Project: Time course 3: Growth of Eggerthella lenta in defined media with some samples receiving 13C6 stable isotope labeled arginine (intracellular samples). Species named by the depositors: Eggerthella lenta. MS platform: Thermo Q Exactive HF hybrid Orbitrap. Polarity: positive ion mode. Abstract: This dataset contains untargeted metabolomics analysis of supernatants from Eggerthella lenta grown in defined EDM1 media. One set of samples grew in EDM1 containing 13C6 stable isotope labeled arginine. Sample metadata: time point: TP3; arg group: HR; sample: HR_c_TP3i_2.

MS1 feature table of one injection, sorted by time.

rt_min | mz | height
9.94 | 113.9638 | 1.3e5
9.94 | 214.0559 | 1.0e5
9.94 | 234.9478 | 7.7e4
9.94 | 133.0279 | 4.8e4
9.96 | 214.0397 | 6.1e4
9.96 | 214.2043 | 5.8e4
9.96 | 137.9834 | 4.4e4
9.96 | 192.1018 | 4.3e4
9.97 | 214.0355 | 2.7e5
9.97 | 70.0653 | 2.4e5
9.97 | 142.9387 | 8.8e4
9.97 | 453.7860 | 5.1e4
9.97 | 291.8979 | 4.5e4
9.98 | 95.0492 | 4.3e5
9.98 | 77.0373 | 7.1e4
9.98 | 231.1303 | 6.4e4
9.98 | 196.1528 | 5.5e4
10.00 | 200.0745 | 5.3e4
10.00 | 106.0496 | 4.7e4
10.02 | 60.0446 | 4.4e5
10.02 | 136.0619 | 1.6e5
10.02 | 214.9772 | 9.9e4
10.02 | 213.2075 | 9.8e4
10.02 | 119.0856 | 7.5e4
10.02 | 214.2110 | 6.4e4
10.02 | 213.9753 | 4.7e4
10.02 | 134.1177 | 4.3e4
10.03 | 214.0304 | 3.5e5
10.03 | 197.1679 | 9.2e4
10.05 | 70.0652 | 2.1e5
10.06 | 111.0918 | 1.8e5
10.06 | 291.9068 | 1.1e5
10.06 | 214.0508 | 6.4e4
10.06 | 115.1230 | 5.0e4
10.07 | 196.2195 | 6.6e4
10.09 | 60.0446 | 4.3e5
10.09 | 196.1835 | 6.8e4
10.09 | 348.8581 | 5.6e4
10.10 | 95.0492 | 4.3e5
10.10 | 214.0704 | 3.4e5
10.10 | 214.0350 | 2.8e5
10.10 | 214.1122 | 1.9e5
10.10 | 313.0163 | 1.3e5
10.10 | 159.0267 | 5.8e4
10.10 | 495.8147 | 4.0e4
10.10 | 73.0890 | 4.0e4
10.10 | 100.0775 | 3.9e4
10.11 | 200.0746 | 6.5e4
10.13 | 198.1769 | 2.9e5
10.13 | 61.0399 | 1.7e5
10.13 | 142.9482 | 1.4e5
10.15 | 198.1939 | 6.2e4
10.15 | 159.0266 | 5.5e4
10.16 | 60.0446 | 4.3e5
10.16 | 70.0652 | 2.1e5
10.16 | 196.1802 | 1.9e5
10.16 | 151.0355 | 1.7e5
10.16 | 196.1782 | 1.7e5
10.16 | 158.0347 | 6.2e4
10.16 | 195.1230 | 4.3e4
10.17 | 95.0492 | 4.4e5
10.17 | 90.0551 | 4.4e5
10.17 | 87.0917 | 3.1e5
10.17 | 110.0088 | 1.4e5
10.17 | 198.1961 | 7.2e4
10.18 | 119.0856 | 6.4e4
10.18 | 220.1705 | 3.9e4
10.19 | 236.9569 | 5.3e4
10.21 | 147.9838 | 5.2e4
10.21 | 114.9563 | 4.2e4
10.22 | 214.1155 | 1.6e5
10.22 | 197.1676 | 9.4e4
10.23 | 231.1109 | 1.5e5
10.23 | 214.1259 | 9.3e4
10.23 | 214.0499 | 5.4e4
10.25 | 196.1595 | 2.0e5
10.25 | 370.8401 | 4.5e4
10.25 | 214.2043 | 4.4e4
10.25 | 142.0005 | 4.0e4
10.25 | 462.1473 | 4.0e4
10.26 | 87.0918 | 2.2e5
10.26 | 157.0837 | 6.9e4
10.27 | 95.0492 | 4.9e5
10.27 | 60.0446 | 3.9e5
10.27 | 196.2215 | 5.9e4
10.29 | 272.8627 | 4.3e4
10.30 | 105.0700 | 1.1e5
10.30 | 219.0480 | 5.3e4
10.30 | 584.8595 | 4.8e4
10.31 | 214.1501 | 2.6e5
10.31 | 128.0194 | 8.5e4
10.31 | 214.1227 | 7.3e4
10.31 | 194.1583 | 4.2e4
10.32 | 140.9966 | 8.6e4
10.32 | 119.0856 | 8.4e4
10.33 | 196.1657 | 3.2e5
10.33 | 84.9598 | 2.4e5
10.33 | 87.0918 | 2.2e5
10.34 | 60.0446 | 4.2e5
10.34 | 214.0702 | 3.7e5
10.34 | 214.1123 | 2.6e5
10.34 | 234.9562 | 9.8e4
10.34 | 233.1217 | 5.1e4
10.35 | 213.9747 | 5.6e4
10.35 | 159.0266 | 4.2e4
10.37 | 86.0601 | 2.2e5
10.37 | 214.9770 | 8.7e4
10.37 | 196.1529 | 6.8e4
10.37 | 198.1952 | 6.0e4
10.37 | 231.1303 | 5.9e4
10.37 | 313.8890 | 4.5e4
10.38 | 60.0446 | 4.2e5
10.38 | 70.0653 | 2.2e5
10.38 | 196.1795 | 1.8e5
10.38 | 214.0570 | 9.5e4
10.38 | 214.1259 | 6.2e4
10.39 | 214.1328 | 6.2e4
10.40 | 214.0419 | 4.9e4
10.40 | 159.0266 | 4.8e4
10.41 | 84.9598 | 5.9e5
10.41 | 198.1962 | 6.9e4
10.41 | 204.9186 | 5.6e4
10.41 | 200.0743 | 5.4e4
10.42 | 214.0351 | 2.6e5
10.42 | 197.1675 | 9.0e4
10.44 | 227.2197 | 4.2e4
10.45 | 158.0240 | 1.5e5
10.45 | 275.9352 | 4.3e4
10.46 | 95.0492 | 4.8e5
10.46 | 120.0657 | 1.8e5
10.48 | 60.0446 | 5.4e5
10.48 | 90.0551 | 5.3e5
10.48 | 214.0704 | 4.9e5
10.48 | 214.0318 | 3.7e5
10.48 | 196.1802 | 2.0e5
10.48 | 215.1050 | 1.5e5
10.48 | 214.1225 | 1.4e5
10.48 | 177.9580 | 9.5e4
10.48 | 196.1525 | 8.2e4
10.48 | 77.0372 | 7.1e4
10.48 | 158.0347 | 6.8e4
10.48 | 562.8465 | 4.6e4
10.49 | 105.0448 | 2.1e5
10.49 | 74.0602 | 1.9e5
10.49 | 119.0856 | 6.6e4
10.49 | 195.1230 | 6.4e4
10.50 | 196.2183 | 4.9e4
10.51 | 214.2109 | 5.8e4
10.52 | 216.0741 | 7.2e4
10.52 | 214.0117 | 3.9e4
10.53 | 196.1183 | 6.1e4
10.54 | 105.0449 | 2.0e5
10.54 | 135.0805 | 9.4e4
10.55 | 214.0637 | 1.6e5
10.56 | 90.0551 | 3.8e5
10.56 | 159.0266 | 5.6e4
10.56 | 220.1703 | 5.3e4
10.56 | 213.9746 | 5.2e4
10.57 | 95.0493 | 5.0e5
10.57 | 214.1191 | 8.8e4
10.57 | 119.0856 | 7.8e4
10.57 | 136.9313 | 4.9e4
10.57 | 298.8780 | 4.9e4
10.57 | 228.2320 | 4.3e4
10.58 | 60.0446 | 3.9e5
10.58 | 214.1499 | 3.4e5
10.58 | 214.0676 | 2.8e5
10.58 | 214.0354 | 2.6e5
10.58 | 218.9837 | 4.6e4
10.59 | 152.9474 | 4.7e4
10.61 | 215.1034 | 1.3e5
10.61 | 118.0690 | 5.2e4
10.63 | 231.1303 | 6.8e4
10.63 | 214.0466 | 5.6e4
10.63 | 198.1937 | 4.7e4
10.63 | 185.0231 | 4.1e4
10.64 | 90.0551 | 5.1e5
10.64 | 143.9970 | 2.4e5
10.65 | 214.9717 | 1.6e5
10.66 | 197.1679 | 1.1e5
10.66 | 196.1522 | 4.9e4
10.66 | 606.8721 | 4.8e4
10.67 | 214.1456 | 4.0e5
10.67 | 160.0311 | 4.0e4
10.68 | 196.1560 | 9.1e4
10.68 | 214.2038 | 6.3e4
10.68 | 214.1289 | 6.2e4
10.68 | 215.0772 | 5.6e4
10.68 | 88.9527 | 3.9e4
10.69 | 95.0492 | 5.4e5
10.69 | 167.0130 | 5.3e5
10.69 | 122.0966 | 1.3e5
10.69 | 271.9172 | 7.7e4
10.69 | 219.0482 | 6.3e4
10.69 | 213.8688 | 4.4e4
10.70 | 214.1088 | 4.2e5
10.71 | 88.0758 | 2.4e5
10.71 | 214.1155 | 1.6e5
10.71 | 214.0564 | 1.0e5
10.71 | 214.1268 | 9.1e4
10.71 | 214.3131 | 4.1e4
10.72 | 61.0399 | 2.0e5
10.72 | 233.1220 | 7.0e4
10.74 | 72.0809 | 6.5e5
10.74 | 220.1705 | 4.6e4
10.76 | 216.0751 | 8.0e4
10.76 | 158.0211 | 7.0e4
10.76 | 158.0361 | 6.0e4
10.77 | 230.8902 | 5.9e4
10.77 | 323.8887 | 4.0e4
10.78 | 214.0344 | 3.4e5
10.78 | 196.1791 | 1.6e5
10.78 | 584.8595 | 4.5e4
10.79 | 214.1121 | 2.9e5
10.79 | 140.1073 | 4.3e4
10.79 | 228.2319 | 4.0e4
10.80 | 60.0446 | 4.7e5
10.80 | 86.0601 | 3.1e5
10.80 | 214.9765 | 1.1e5
10.80 | 213.2080 | 1.1e5
10.80 | 198.1959 | 7.1e4
10.80 | 196.1525 | 5.5e4
10.80 | 159.1211 | 4.7e4
10.80 | 157.1336 | 4.2e4
10.81 | 95.0493 | 5.5e5
10.81 | 214.1486 | 3.8e5
10.81 | 74.0602 | 2.2e5
10.81 | 214.0284 | 1.8e5
10.81 | 139.9634 | 1.1e5
10.81 | 214.0426 | 8.6e4
10.81 | 196.2203 | 6.3e4
10.81 | 195.1227 | 5.6e4
10.81 | 74.0985 | 4.6e4
10.81 | 178.0353 | 4.5e4
10.82 | 70.0653 | 2.6e5
10.82 | 100.1122 | 1.5e5
10.82 | 231.1293 | 7.8e4
10.82 | 100.0775 | 5.0e4
10.82 | 161.0265 | 4.1e4
10.84 | 196.1802 | 1.7e5
10.84 | 132.1045 | 5.6e4
10.85 | 214.0705 | 4.7e5
10.85 | 214.1446 | 3.3e5
10.85 | 114.0663 | 1.5e5
10.85 | 197.1678 | 7.7e4
10.85 | 159.0267 | 5.7e4
10.86 | 90.0551 | 5.5e5
10.86 | 214.0316 | 3.9e5
10.86 | 88.0758 | 2.0e5
10.87 | 196.1521 | 7.9e4
10.87 | 196.1193 | 6.4e4
10.89 | 214.1261 | 8.9e4
10.89 | 196.1837 | 6.6e4
10.90 | 60.0446 | 6.0e5
10.90 | 70.0653 | 2.1e5
10.90 | 159.0266 | 5.0e4
10.91 | 133.0319 | 4.2e4
10.92 | 214.0561 | 1.0e5
10.92 | 214.1196 | 1.0e5
10.92 | 200.0746 | 6.1e4
10.94 | 196.1657 | 3.3e5
10.94 | 231.1109 | 1.8e5
10.94 | 198.1814 | 1.6e5
10.94 | 196.1800 | 1.5e5
10.96 | 214.0283 | 1.7e5
10.96 | 606.3710 | 6.0e4
10.96 | 213.9764 | 4.7e4
10.97 | 60.0446 | 4.5e5
10.98 | 215.0807 | 1.1e5
10.98 | 214.1347 | 7.0e4
10.98 | 198.1737 | 4.9e4
10.99 | 95.0492 | 6.0e5
10.99 | 86.0601 | 3.0e5
11.01 | 214.1089 | 3.4e5
11.01 | 196.1561 | 7.5e4
11.01 | 215.0774 | 4.6e4
11.01 | 159.0265 | 4.2e4
11.02 | 84.9598 | 6.2e5
11.02 | 200.0743 | 7.2e4
11.02 | 195.1227 | 4.9e4
11.03 | 60.0446 | 4.3e5
11.03 | 78.0423 | 7.3e4
11.03 | 219.0480 | 6.0e4
11.03 | 158.0205 | 5.8e4
11.06 | 214.0704 | 4.4e5
11.06 | 214.1123 | 2.6e5
11.06 | 196.1523 | 8.0e4
11.06 | 214.2045 | 5.6e4
11.06 | 343.2123 | 4.5e4
11.06 | 518.3180 | 4.5e4
11.06 | 206.0668 | 4.0e4
11.07 | 95.0492 | 6.0e5
11.07 | 214.9775 | 1.1e5
11.07 | 159.0265 | 6.1e4
11.08 | 90.0551 | 5.2e5
11.08 | 61.0399 | 2.1e5
11.08 | 196.1804 | 1.7e5
11.08 | 215.1053 | 1.3e5
11.08 | 198.1960 | 7.9e4
11.08 | 158.0347 | 5.4e4
11.09 | 196.1836 | 5.7e4
11.09 | 196.1530 | 5.0e4
11.10 | 60.0446 | 4.5e5
11.10 | 214.2109 | 5.4e4
11.10 | 214.1634 | 3.9e4
11.11 | 88.0758 | 2.4e5
11.11 | 70.0653 | 2.3e5
11.11 | 197.1674 | 6.2e4
11.12 | 214.1190 | 8.4e4
11.13 | 231.1304 | 7.7e4
11.14 | 214.1457 | 3.9e5
11.14 | 214.1157 | 1.6e5
11.14 | 78.0422 | 6.6e4
11.14 | 213.9761 | 6.4e4
11.14 | 196.1870 | 5.4e4
11.15 | 214.0672 | 3.3e5
11.16 | 215.0773 | 6.7e4
11.16 | 218.1534 | 5.4e4
11.16 | 230.8902 | 3.9e4
11.18 | 86.0601 | 3.5e5
11.18 | 198.1770 | 2.6e5
11.18 | 196.1615 | 2.3e5
11.18 | 214.1560 | 6.8e4
11.18 | 214.0195 | 4.3e4
11.19 | 101.0791 | 1.6e5
11.19 | 139.9634 | 1.4e5
11.19 | 196.1557 | 8.8e4
11.19 | 214.0435 | 8.5e4
11.20 | 60.0446 | 5.6e5
11.20 | 90.0551 | 4.7e5
11.20 | 74.0602 | 2.4e5
11.20 | 70.0653 | 2.0e5
11.20 | 232.1145 | 7.1e4
11.23 | 214.1329 | 6.1e4
11.24 | 61.0399 | 2.3e5
11.25 | 157.0838 | 9.4e4
11.27 | 214.1226 | 8.1e4
11.27 | 119.0857 | 7.8e4
11.27 | 220.1706 | 4.0e4
11.28 | 214.0278 | 1.5e5
11.28 | 216.0736 | 6.3e4
11.28 | 453.7862 | 4.5e4
11.28 | 518.3185 | 4.5e4
11.30 | 197.1686 | 5.4e4
11.31 | 216.0809 | 1.3e5
11.32 | 95.0493 | 6.4e5
11.32 | 198.1769 | 2.4e5
11.32 | 61.0398 | 2.1e5
11.32 | 105.0700 | 1.6e5
11.32 | 196.1510 | 5.8e4
11.33 | 231.1110 | 1.5e5
11.33 | 135.1018 | 9.2e4
11.33 | 200.0745 | 6.0e4
11.33 | 213.8660 | 5.6e4
11.37 | 84.9598 | 3.9e5
11.37 | 213.2130 | 1.7e5
11.37 | 214.1321 | 4.5e4
11.37 | 650.3977 | 4.4e4
11.40 | 158.0346 | 5.7e4
11.41 | 196.1658 | 3.8e5
11.41 | 214.1440 | 2.9e5
11.41 | 196.1806 | 1.5e5
11.41 | 198.1962 | 6.2e4
11.44 | 90.0551 | 5.1e5
11.44 | 214.0332 | 4.0e5
11.44 | 70.0653 | 2.3e5
11.45 | 60.0446 | 5.8e5
11.45 | 86.0601 | 3.7e5
11.45 | 61.0399 | 2.6e5
11.45 | 214.1155 | 1.6e5
11.45 | 213.2076 | 1.2e5
11.45 | 214.9774 | 1.1e5
11.45 | 214.0492 | 9.8e4
11.45 | 214.1397 | 5.6e4
11.46 | 95.0492 | 6.8e5
11.46 | 105.9539 | 1.5e5
11.46 | 195.1228 | 5.1e4
11.46 | 239.1496 | 4.0e4
11.47 | 214.9718 | 1.7e5
11.47 | 214.1226 | 9.2e4
11.48 | 214.0284 | 1.8e5
11.49 | 100.1122 | 1.5e5
11.49 | 355.8560 | 4.2e4
11.49 | 218.0844 | 3.9e4
11.50 | 84.0809 | 1.8e5
11.50 | 198.1955 | 6.5e4
11.50 | 100.0782 | 4.3e4
11.52 | 114.0663 | 1.3e5
11.52 | 196.1841 | 7.6e4
11.53 | 216.0741 | 7.4e4
11.54 | 95.0492 | 6.8e5
11.54 | 90.0550 | 5.4e5
11.54 | 86.0601 | 4.0e5
11.54 | 61.0398 | 2.2e5
11.55 | 74.0601 | 3.2e5
11.55 | 84.0445 | 1.4e5
11.55 | 214.0498 | 7.3e4
11.56 | 214.1482 | 3.9e5
11.56 | 78.0422 | 6.0e4
11.57 | 196.1782 | 1.8e5
